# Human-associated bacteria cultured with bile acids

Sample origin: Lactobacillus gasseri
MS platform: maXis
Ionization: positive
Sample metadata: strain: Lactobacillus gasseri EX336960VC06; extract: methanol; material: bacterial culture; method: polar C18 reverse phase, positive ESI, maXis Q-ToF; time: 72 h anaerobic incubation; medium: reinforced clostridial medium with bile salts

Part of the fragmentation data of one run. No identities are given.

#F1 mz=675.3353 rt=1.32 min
-----
(201.123, 42)
(226.117, 40)
(233.096, 55)
(234.090, 32)
(241.132, 146)
(258.155, 44)
(259.095, 39)
(269.131, 106)
(270.145, 32)
(442.258, 35)
(474.048, 32)
(497.209, 32)
(511.255, 62)
(528.278, 68)
(546.284, 86)
(592.659, 40)
(658.299, 124)
(675.328, 999)
-----

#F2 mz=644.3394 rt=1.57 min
-----
(86.059, 94)
(187.112, 67)
(221.109, 68)
(257.115, 66)
(280.119, 81)
(312.131, 66)
(318.124, 88)
(369.038, 67)
(413.208, 80)
(440.697, 89)
(443.193, 77)
(444.490, 72)
(457.204, 310)
(464.094, 94)
(471.033, 88)
(479.047, 71)
(586.309, 67)
(644.334, 999)
-----

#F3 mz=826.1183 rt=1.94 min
-----
(188.071, 422)
(189.074, 58)
(205.098, 200)
(206.101, 31)
(540.009, 33)
(622.028, 999)
(623.031, 146)
(624.028, 32)
-----

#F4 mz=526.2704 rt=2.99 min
-----
(86.097, 145)
(127.085, 74)
(155.079, 175)
(169.132, 111)
(183.150, 195)
(229.155, 999)
(230.157, 137)
(245.129, 176)
(286.177, 100)
(302.144, 91)
(315.176, 101)
(341.151, 243)
(343.164, 109)
(361.173, 82)
(371.163, 151)
(376.682, 85)
(399.202, 136)
(474.747, 78)
-----

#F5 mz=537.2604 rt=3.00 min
-----
(86.095, 999)
(129.106, 491)
(136.078, 720)
(169.100, 413)
(214.080, 463)
(216.121, 781)
(229.155, 949)
(263.142, 871)
(313.156, 686)
(334.706, 447)
(361.177, 725)
(370.249, 419)
(444.700, 402)
(469.723, 463)
(495.250, 575)
(495.740, 893)
(519.255, 413)
(519.754, 452)
-----

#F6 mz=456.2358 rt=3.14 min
-----
(110.071, 56)
(129.103, 64)
(132.102, 50)
(136.075, 999)
(137.078, 106)
(199.107, 49)
(229.152, 88)
(235.146, 508)
(236.149, 95)
(245.133, 63)
(264.143, 68)
(286.175, 77)
(292.122, 56)
(325.167, 64)
(373.751, 54)
(405.210, 63)
(406.211, 55)
(440.199, 60)
-----

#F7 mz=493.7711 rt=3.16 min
-----
(86.098, 301)
(116.071, 999)
(120.083, 262)
(136.075, 563)
(155.081, 396)
(171.147, 167)
(183.145, 181)
(185.164, 154)
(201.123, 194)
(217.135, 378)
(229.157, 220)
(235.143, 294)
(240.167, 128)
(245.130, 211)
(252.135, 172)
(263.143, 162)
(337.223, 302)
(399.203, 204)
-----

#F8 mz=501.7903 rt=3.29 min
-----
(86.096, 228)
(136.080, 71)
(173.131, 85)
(183.149, 119)
(213.159, 72)
(214.102, 84)
(217.131, 205)
(229.154, 999)
(230.152, 79)
(245.126, 191)
(286.178, 155)
(318.119, 73)
(342.181, 66)
(359.221, 66)
(376.245, 76)
(399.204, 71)
(439.856, 75)
(447.169, 70)
-----

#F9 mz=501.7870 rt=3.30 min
-----
(86.096, 310)
(120.079, 218)
(127.089, 122)
(136.078, 340)
(155.079, 350)
(185.164, 637)
(213.162, 163)
(217.133, 364)
(229.155, 999)
(230.152, 118)
(233.128, 146)
(245.128, 326)
(251.149, 117)
(261.127, 216)
(286.181, 254)
(303.204, 115)
(383.230, 711)
(384.234, 114)
-----

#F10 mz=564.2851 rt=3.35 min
-----
(86.095, 217)
(119.081, 374)
(184.114, 356)
(195.077, 379)
(199.110, 277)
(227.104, 353)
(229.152, 228)
(230.112, 382)
(231.118, 311)
(342.191, 233)
(344.181, 374)
(424.682, 246)
(433.703, 241)
(450.202, 277)
(492.217, 337)
(507.736, 539)
(508.737, 361)
(564.278, 999)
-----

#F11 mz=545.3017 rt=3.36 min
-----
(116.068, 249)
(136.075, 270)
(155.078, 167)
(173.129, 529)
(183.152, 176)
(201.123, 608)
(202.127, 114)
(229.155, 999)
(233.130, 250)
(286.176, 352)
(300.194, 205)
(325.153, 159)
(383.231, 673)
(384.236, 113)
(399.197, 122)
(428.685, 260)
(485.227, 217)
(485.734, 123)
-----

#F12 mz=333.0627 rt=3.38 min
-----
(86.096, 86)
(130.064, 321)
(131.002, 82)
(177.015, 107)
(177.049, 128)
(188.089, 111)
(213.984, 92)
(227.061, 78)
(228.903, 109)
(237.134, 105)
(243.103, 92)
(249.093, 78)
(259.087, 76)
(266.926, 88)
(275.156, 97)
(293.923, 84)
(307.080, 76)
(333.063, 999)
-----

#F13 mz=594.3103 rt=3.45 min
-----
(86.097, 99)
(166.090, 99)
(245.111, 999)
(246.113, 85)
(247.956, 99)
(283.170, 102)
(325.177, 106)
(342.182, 103)
(455.264, 305)
(458.254, 95)
(472.283, 106)
(496.002, 102)
(504.232, 97)
(506.162, 89)
(518.484, 116)
(561.556, 95)
(583.315, 106)
(590.835, 106)
-----

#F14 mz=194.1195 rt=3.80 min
-----
(82.025, 58)
(93.072, 164)
(101.948, 78)
(107.048, 612)
(108.051, 98)
(114.975, 116)
(123.094, 98)
(124.078, 98)
(132.926, 81)
(135.042, 999)
(136.045, 317)
(137.095, 83)
(153.069, 83)
(166.111, 58)
(168.949, 143)
(172.866, 86)
(188.954, 55)
(194.120, 224)
-----

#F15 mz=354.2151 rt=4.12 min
-----
(81.069, 36)
(112.088, 46)
(171.122, 46)
(217.164, 108)
(224.050, 35)
(233.128, 40)
(233.192, 999)
(234.194, 257)
(235.098, 34)
(235.205, 38)
(251.984, 31)
(278.949, 45)
(279.171, 63)
(295.126, 37)
(302.087, 31)
(311.054, 40)
(312.913, 31)
-----

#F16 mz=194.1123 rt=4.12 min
-----
(80.994, 49)
(98.059, 44)
(100.076, 55)
(107.050, 353)
(109.992, 48)
(124.097, 45)
(131.004, 40)
(134.945, 54)
(135.044, 999)
(136.052, 53)
(138.011, 52)
(155.018, 55)
(156.034, 38)
(168.057, 42)
(168.923, 35)
(169.132, 40)
-----

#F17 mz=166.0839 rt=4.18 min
-----
(84.961, 999)
(93.068, 80)
(95.045, 55)
(98.977, 80)
(99.003, 78)
(102.972, 108)
(103.051, 74)
(106.035, 65)
(116.988, 95)
(117.983, 107)
(120.078, 422)
(125.037, 82)
(137.026, 78)
(138.964, 99)
(149.013, 135)
-----

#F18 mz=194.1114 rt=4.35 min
-----
(85.944, 76)
(98.058, 174)
(107.048, 247)
(107.961, 86)
(113.940, 62)
(113.987, 72)
(119.000, 63)
(121.075, 65)
(122.968, 81)
(132.963, 79)
(135.042, 999)
(135.099, 79)
(136.046, 55)
(137.071, 62)
(141.968, 62)
(149.015, 41)
-----

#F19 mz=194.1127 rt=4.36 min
-----
(80.991, 69)
(84.957, 73)
(98.059, 133)
(103.053, 127)
(107.049, 764)
(108.052, 79)
(110.062, 85)
(116.972, 85)
(117.941, 101)
(126.990, 61)
(131.004, 49)
(133.064, 123)
(135.044, 999)
(136.048, 131)
(145.972, 111)
(178.919, 95)
(180.946, 85)
-----

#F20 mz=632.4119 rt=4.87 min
-----
(337.253, 36)
(355.264, 999)
(356.266, 269)
(357.271, 40)
(373.273, 167)
(374.278, 43)
(431.276, 84)
(447.242, 195)
(448.244, 48)
(465.252, 214)
(466.255, 70)
(483.264, 53)
-----

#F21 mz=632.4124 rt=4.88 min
-----
(245.155, 39)
(355.264, 999)
(356.267, 302)
(357.269, 37)
(373.274, 183)
(374.278, 64)
(431.277, 66)
(447.242, 164)
(448.245, 43)
(465.251, 310)
(466.256, 58)
(483.262, 68)
-----

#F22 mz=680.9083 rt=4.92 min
-----
(213.168, 53)
(355.264, 999)
(356.223, 44)
(356.266, 253)
(373.273, 379)
(374.282, 64)
(410.756, 53)
(419.269, 75)
(437.267, 91)
(447.231, 75)
(465.248, 131)
(466.256, 59)
(483.253, 67)
(632.415, 55)
(633.880, 57)
(651.893, 70)
(652.396, 82)
(660.388, 44)
-----

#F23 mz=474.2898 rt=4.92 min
-----
(147.115, 47)
(213.161, 65)
(245.157, 50)
(355.263, 672)
(356.265, 226)
(357.270, 46)
(418.239, 59)
(420.252, 53)
(429.223, 116)
(431.276, 999)
(432.280, 135)
(433.281, 104)
(447.238, 421)
(448.253, 75)
(449.291, 100)
(465.256, 360)
(466.254, 244)
(467.258, 47)
-----

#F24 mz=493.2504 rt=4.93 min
-----
(82.945, 58)
(411.226, 183)
(412.230, 56)
(420.747, 48)
(429.227, 209)
(430.239, 72)
(431.277, 320)
(432.285, 103)
(432.768, 51)
(436.252, 53)
(447.204, 88)
(447.247, 510)
(448.247, 183)
(453.266, 82)
(465.134, 58)
(465.253, 999)
(466.252, 333)
(483.258, 134)
-----

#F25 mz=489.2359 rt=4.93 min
-----
(80.948, 243)
(82.944, 101)
(211.149, 98)
(355.260, 138)
(357.270, 122)
(411.216, 170)
(429.230, 232)
(431.278, 649)
(433.243, 195)
(447.243, 999)
(448.252, 100)
(453.257, 325)
(454.272, 109)
(458.955, 89)
(465.254, 794)
(466.252, 138)
(483.264, 116)
(489.231, 128)
-----

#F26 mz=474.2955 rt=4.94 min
-----
(109.106, 55)
(121.107, 64)
(289.230, 63)
(355.265, 810)
(356.267, 138)
(373.275, 81)
(410.262, 60)
(417.233, 114)
(429.235, 103)
(431.277, 999)
(432.286, 176)
(433.287, 65)
(447.248, 452)
(449.260, 82)
(449.306, 111)
(453.263, 60)
(465.253, 638)
(466.254, 364)
-----

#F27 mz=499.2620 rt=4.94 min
-----
(81.070, 41)
(98.991, 45)
(205.131, 39)
(213.169, 51)
(230.093, 38)
(303.091, 50)
(355.258, 92)
(372.990, 51)
(385.027, 60)
(417.236, 44)
(435.243, 121)
(451.235, 57)
(453.259, 999)
(454.260, 325)
(455.264, 74)
(456.748, 49)
(471.269, 96)
(491.191, 37)
-----

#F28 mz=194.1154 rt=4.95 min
-----
(97.990, 46)
(107.050, 420)
(108.050, 49)
(124.006, 69)
(133.069, 75)
(135.044, 999)
(136.055, 143)
(157.014, 49)
(159.949, 72)
(163.024, 71)
(163.087, 62)
(164.080, 47)
(194.119, 93)
-----

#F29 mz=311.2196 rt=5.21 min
-----
(80.923, 63)
(80.954, 58)
(84.083, 111)
(97.067, 63)
(101.950, 82)
(128.071, 74)
(146.108, 111)
(156.076, 67)
(164.926, 62)
(188.951, 74)
(191.104, 56)
(214.926, 84)
(245.102, 79)
(249.144, 74)
(262.092, 60)
(268.853, 103)
(288.970, 96)
(311.219, 999)
-----

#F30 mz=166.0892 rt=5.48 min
-----
(84.960, 999)
(102.971, 243)
(103.053, 190)
(109.058, 71)
(110.087, 102)
(120.079, 63)
(121.076, 124)
(124.085, 80)
(125.989, 55)
(131.000, 73)
(138.087, 86)
(147.022, 71)
-----

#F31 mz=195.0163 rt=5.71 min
-----
(76.933, 80)
(79.053, 67)
(98.060, 135)
(107.049, 221)
(135.044, 999)
(136.095, 88)
(137.053, 80)
(152.949, 78)
(167.019, 41)
(172.943, 52)
(174.974, 47)
-----

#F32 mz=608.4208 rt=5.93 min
-----
(339.269, 48)
(357.279, 999)
(358.283, 224)
(412.270, 46)
(431.248, 134)
(432.251, 46)
(449.256, 218)
(450.256, 52)
(467.270, 110)
(468.272, 34)
(608.417, 62)
-----

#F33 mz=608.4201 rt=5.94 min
-----
(147.115, 31)
(195.138, 31)
(221.155, 35)
(247.169, 32)
(339.269, 44)
(357.278, 999)
(358.282, 327)
(359.286, 33)
(403.270, 37)
(412.271, 31)
(413.241, 34)
(431.246, 192)
(432.251, 49)
(449.258, 305)
(450.259, 87)
(467.269, 142)
(468.271, 54)
-----

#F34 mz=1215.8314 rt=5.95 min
-----
(431.253, 47)
(437.265, 71)
(823.539, 999)
(824.541, 450)
(825.548, 144)
(826.547, 34)
(829.555, 120)
-----

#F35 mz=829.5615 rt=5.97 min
-----
(415.283, 68)
(416.280, 32)
(435.243, 41)
(437.193, 156)
(437.264, 999)
(438.200, 80)
(438.267, 346)
(439.274, 68)
(505.255, 33)
(757.505, 35)
(825.536, 48)
(829.566, 106)
-----

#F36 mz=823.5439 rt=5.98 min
-----
(100.019, 82)
(342.183, 61)
(357.282, 94)
(415.277, 128)
(431.264, 63)
(432.248, 90)
(433.293, 136)
(437.194, 141)
(437.268, 68)
(467.267, 125)
(499.255, 60)
(618.384, 78)
(627.387, 300)
(627.904, 128)
(628.378, 55)
(767.355, 68)
(821.528, 87)
(823.539, 999)
-----

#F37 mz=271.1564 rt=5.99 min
-----
(105.071, 999)
(144.925, 403)
(149.080, 541)
(161.100, 708)
(163.146, 805)
(167.059, 500)
(186.226, 833)
(187.220, 513)
(207.116, 305)
(216.070, 444)
(217.191, 444)
(258.079, 389)
(268.732, 472)
-----

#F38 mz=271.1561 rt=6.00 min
-----
(94.077, 402)
(109.101, 425)
(125.069, 551)
(135.117, 563)
(156.891, 551)
(157.146, 643)
(160.927, 436)
(167.056, 264)
(172.007, 436)
(179.063, 712)
(186.220, 999)
(218.917, 586)
(244.127, 448)
(253.115, 333)
(260.101, 402)
-----

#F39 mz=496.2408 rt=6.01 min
-----
(87.045, 77)
(109.103, 62)
(148.079, 66)
(158.963, 87)
(208.170, 120)
(229.153, 85)
(233.054, 66)
(269.057, 75)
(271.192, 108)
(282.901, 91)
(336.199, 139)
(350.990, 66)
(352.923, 126)
(416.286, 83)
(422.745, 97)
(437.264, 999)
(438.283, 75)
(456.221, 83)
-----

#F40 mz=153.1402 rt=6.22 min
-----
(96.081, 98)
(98.085, 89)
(110.078, 93)
(111.090, 85)
(112.097, 73)
(124.088, 100)
(125.107, 71)
(137.106, 82)
(153.138, 999)
-----

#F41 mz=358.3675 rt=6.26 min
-----
(78.987, 109)
(88.074, 107)
(93.069, 141)
(101.043, 144)
(107.088, 159)
(109.100, 204)
(119.052, 161)
(133.068, 240)
(135.084, 133)
(135.118, 171)
(145.101, 167)
(149.133, 139)
(159.116, 94)
(179.108, 206)
(189.128, 124)
(230.160, 111)
(340.355, 101)
(358.365, 999)
-----

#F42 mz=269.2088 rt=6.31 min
-----
(81.071, 143)
(83.087, 187)
(123.115, 207)
(133.065, 379)
(135.126, 335)
(185.870, 162)
(185.927, 153)
(186.065, 157)
(186.225, 999)
(230.114, 157)
-----

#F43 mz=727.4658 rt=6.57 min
-----
(128.954, 76)
(133.080, 94)
(158.967, 76)
(200.961, 86)
(240.090, 76)
(252.875, 76)
(255.940, 69)
(320.859, 94)
(321.867, 118)
(323.151, 96)
(335.188, 155)
(388.860, 98)
(410.819, 78)
(524.822, 90)
(588.953, 69)
(669.067, 78)
(690.974, 100)
(727.461, 999)
-----

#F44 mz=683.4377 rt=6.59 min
-----
(167.051, 46)
(184.892, 76)
(227.873, 45)
(237.091, 47)
(268.004, 54)
(284.814, 48)
(285.009, 46)
(302.844, 47)
(311.128, 47)
(326.918, 56)
(343.220, 46)
(345.239, 43)
(355.068, 43)
(439.097, 48)
(440.854, 64)
(461.246, 45)
(521.143, 48)
(683.435, 999)
-----

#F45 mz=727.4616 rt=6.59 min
-----
(90.981, 68)
(200.950, 87)
(226.952, 137)
(253.870, 82)
(287.108, 87)
(317.202, 70)
(318.874, 68)
(320.858, 82)
(352.187, 76)
(378.919, 68)
(385.128, 78)
(388.850, 133)
(456.824, 76)
(511.751, 103)
(637.384, 123)
(638.940, 74)
(687.121, 85)
(727.464, 999)
-----

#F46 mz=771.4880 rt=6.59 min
-----
(158.966, 123)
(184.893, 120)
(200.948, 99)
(216.100, 83)
(216.180, 106)
(226.952, 829)
(242.846, 83)
(272.973, 83)
(294.863, 102)
(357.265, 85)
(358.297, 139)
(364.173, 90)
(383.038, 83)
(442.144, 130)
(452.763, 92)
(664.246, 90)
(734.389, 90)
(771.484, 999)
-----

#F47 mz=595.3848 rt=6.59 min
-----
(90.975, 126)
(128.953, 82)
(158.970, 55)
(163.043, 69)
(189.052, 49)
(200.956, 112)
(213.048, 55)
(252.879, 272)
(311.300, 79)
(320.856, 118)
(322.305, 65)
(322.890, 67)
(323.134, 65)
(414.767, 49)
(438.206, 49)
(488.258, 62)
(553.122, 67)
(595.382, 999)
-----

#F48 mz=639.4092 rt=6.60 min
-----
(85.101, 37)
(121.030, 35)
(184.888, 56)
(229.992, 37)
(243.940, 39)
(261.031, 31)
(283.264, 67)
(337.934, 34)
(370.063, 37)
(391.200, 36)
(418.896, 32)
(453.010, 34)
(494.231, 34)
(500.777, 33)
(501.012, 36)
(635.314, 34)
(637.084, 41)
(639.407, 999)
-----

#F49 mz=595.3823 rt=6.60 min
-----
(171.102, 41)
(200.952, 139)
(215.072, 48)
(231.105, 63)
(252.873, 155)
(258.055, 51)
(265.317, 45)
(275.180, 42)
(282.988, 39)
(286.079, 45)
(306.119, 44)
(311.295, 42)
(312.325, 53)
(320.858, 53)
(326.891, 50)
(345.230, 46)
(409.110, 62)
(595.380, 999)
-----

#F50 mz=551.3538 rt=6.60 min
-----
(85.102, 71)
(95.043, 68)
(128.955, 51)
(203.104, 47)
(251.133, 76)
(272.150, 56)
(321.245, 41)
(330.798, 50)
(346.781, 51)
(362.925, 61)
(405.234, 53)
(437.258, 58)
(467.256, 53)
(511.272, 77)
(524.259, 48)
(533.364, 73)
(548.498, 166)
(551.352, 999)
-----

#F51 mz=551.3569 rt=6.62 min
-----
(128.957, 40)
(184.887, 51)
(205.087, 81)
(209.081, 43)
(210.051, 43)
(211.145, 62)
(229.153, 53)
(261.180, 42)
(331.162, 54)
(345.233, 125)
(346.240, 42)
(355.082, 63)
(367.167, 40)
(368.227, 43)
(385.211, 38)
(535.319, 44)
(548.493, 46)
(551.357, 999)
-----

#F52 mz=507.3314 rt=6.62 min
-----
(80.949, 61)
(121.032, 128)
(151.146, 74)
(183.154, 78)
(184.895, 59)
(186.888, 95)
(226.949, 91)
(282.836, 70)
(287.158, 111)
(329.001, 70)
(346.803, 113)
(363.250, 78)
(411.100, 146)
(412.109, 57)
(417.317, 87)
(504.350, 126)
(505.350, 67)
(507.327, 999)
-----

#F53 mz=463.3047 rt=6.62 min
-----
(90.980, 145)
(112.052, 82)
(127.039, 109)
(149.995, 48)
(167.080, 82)
(171.064, 69)
(184.889, 162)
(189.980, 74)
(194.931, 93)
(224.064, 69)
(259.074, 122)
(323.260, 80)
(327.193, 69)
(395.342, 90)
(461.318, 53)
(463.305, 999)
-----

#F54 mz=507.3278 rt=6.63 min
-----
(121.024, 73)
(124.999, 68)
(127.039, 59)
(142.060, 44)
(159.117, 59)
(184.895, 111)
(185.893, 50)
(281.117, 61)
(283.254, 44)
(284.817, 56)
(348.902, 99)
(358.129, 64)
(371.161, 64)
(381.186, 54)
(396.982, 78)
(411.104, 73)
(437.265, 59)
(507.335, 999)
-----

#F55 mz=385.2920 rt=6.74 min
-----
(182.897, 78)
(184.889, 300)
(197.094, 127)
(310.310, 76)
(383.273, 88)
(385.292, 999)
-----

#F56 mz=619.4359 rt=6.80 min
-----
(158.965, 185)
(269.936, 156)
(289.942, 169)
(309.961, 153)
(393.969, 265)
(413.973, 156)
(416.947, 109)
(455.986, 311)
(457.397, 113)
(457.984, 287)
(475.987, 278)
(477.986, 669)
(494.007, 99)
(540.005, 999)
(558.020, 390)
(559.011, 104)
(602.022, 163)
(619.443, 523)
-----

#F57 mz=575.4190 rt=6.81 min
-----
(90.976, 999)
(184.888, 970)
(198.946, 494)
(198.977, 505)
(242.851, 544)
(264.932, 406)
(267.269, 455)
(273.168, 376)
(304.853, 366)
(306.917, 366)
(315.142, 336)
(325.215, 346)
(344.792, 326)
(350.218, 524)
(407.215, 396)
(505.235, 356)
(541.343, 396)
(557.358, 316)
-----

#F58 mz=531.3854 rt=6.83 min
-----
(87.062, 61)
(90.976, 110)
(120.984, 62)
(158.968, 82)
(159.967, 76)
(166.131, 62)
(200.951, 99)
(226.954, 52)
(242.839, 64)
(243.102, 55)
(256.065, 65)
(283.266, 252)
(284.263, 55)
(326.917, 54)
(397.157, 57)
(451.252, 52)
(457.317, 59)
(531.389, 999)
-----

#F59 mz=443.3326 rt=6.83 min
-----
(90.981, 87)
(128.954, 183)
(149.044, 75)
(157.104, 83)
(184.891, 83)
(231.104, 65)
(275.168, 89)
(301.142, 65)
(305.985, 89)
(327.229, 81)
(377.321, 83)
(401.154, 79)
(403.231, 73)
(426.411, 59)
(432.240, 97)
(441.327, 83)
(441.431, 95)
(443.335, 999)
-----

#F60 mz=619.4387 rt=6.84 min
-----
(140.072, 88)
(200.950, 97)
(252.933, 90)
(289.941, 209)
(290.933, 89)
(331.946, 109)
(333.948, 81)
(393.971, 129)
(413.982, 190)
(415.969, 177)
(455.987, 125)
(458.010, 79)
(475.981, 146)
(477.985, 470)
(540.008, 999)
(541.011, 229)
(558.019, 500)
(619.440, 512)
-----

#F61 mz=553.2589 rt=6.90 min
-----
(80.948, 38)
(90.982, 58)
(158.962, 68)
(216.924, 75)
(226.948, 92)
(289.912, 46)
(298.348, 42)
(305.180, 52)
(366.187, 38)
(378.154, 46)
(391.145, 47)
(401.229, 44)
(419.178, 45)
(484.401, 42)
(550.437, 42)
(550.630, 728)
(551.633, 318)
(553.256, 999)
-----

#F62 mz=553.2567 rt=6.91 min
-----
(90.976, 24)
(128.954, 26)
(163.144, 24)
(209.082, 27)
(226.075, 28)
(251.130, 43)
(262.857, 41)
(282.945, 33)
(287.309, 25)
(298.346, 43)
(419.190, 129)
(421.253, 26)
(423.213, 25)
(457.450, 25)
(550.560, 30)
(550.630, 356)
(551.632, 171)
(553.254, 999)
-----

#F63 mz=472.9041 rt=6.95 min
-----
(90.979, 155)
(132.965, 83)
(134.016, 90)
(142.941, 81)
(200.953, 599)
(201.958, 104)
(221.096, 88)
(289.142, 88)
(313.120, 102)
(348.189, 90)
(349.180, 109)
(355.117, 86)
(375.226, 88)
(378.293, 116)
(388.773, 62)
(456.311, 74)
(471.283, 81)
(471.331, 999)
-----

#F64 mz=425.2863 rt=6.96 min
-----
(90.979, 514)
(127.114, 398)
(154.990, 291)
(162.996, 330)
(167.103, 611)
(184.892, 999)
(185.885, 233)
(190.900, 349)
(225.193, 495)
(229.193, 310)
(294.102, 349)
(302.147, 213)
(308.953, 194)
(349.192, 330)
(378.232, 330)
-----

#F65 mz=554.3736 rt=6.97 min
-----
(133.086, 83)
(178.903, 107)
(216.925, 96)
(216.968, 92)
(226.953, 181)
(281.897, 100)
(305.876, 85)
(306.920, 85)
(337.002, 130)
(352.893, 117)
(403.214, 96)
(419.186, 145)
(441.268, 87)
(475.263, 102)
(551.630, 886)
(552.543, 89)
(552.641, 332)
(554.370, 999)
-----

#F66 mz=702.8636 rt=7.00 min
-----
(90.976, 121)
(99.911, 44)
(158.965, 272)
(174.952, 34)
(226.951, 999)
(231.140, 33)
(291.906, 36)
(294.868, 72)
(298.984, 32)
(362.856, 71)
(362.931, 167)
(378.923, 60)
(456.959, 40)
(459.205, 32)
(512.214, 38)
(633.148, 37)
(633.358, 47)
(699.977, 40)
-----

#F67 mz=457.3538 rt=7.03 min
-----
(160.118, 44)
(184.889, 232)
(185.068, 24)
(186.103, 35)
(230.245, 33)
(252.874, 65)
(302.860, 26)
(321.127, 23)
(322.262, 32)
(372.161, 79)
(383.093, 26)
(408.202, 46)
(421.172, 35)
(436.257, 56)
(438.233, 29)
(455.262, 64)
(455.336, 36)
(457.350, 999)
-----
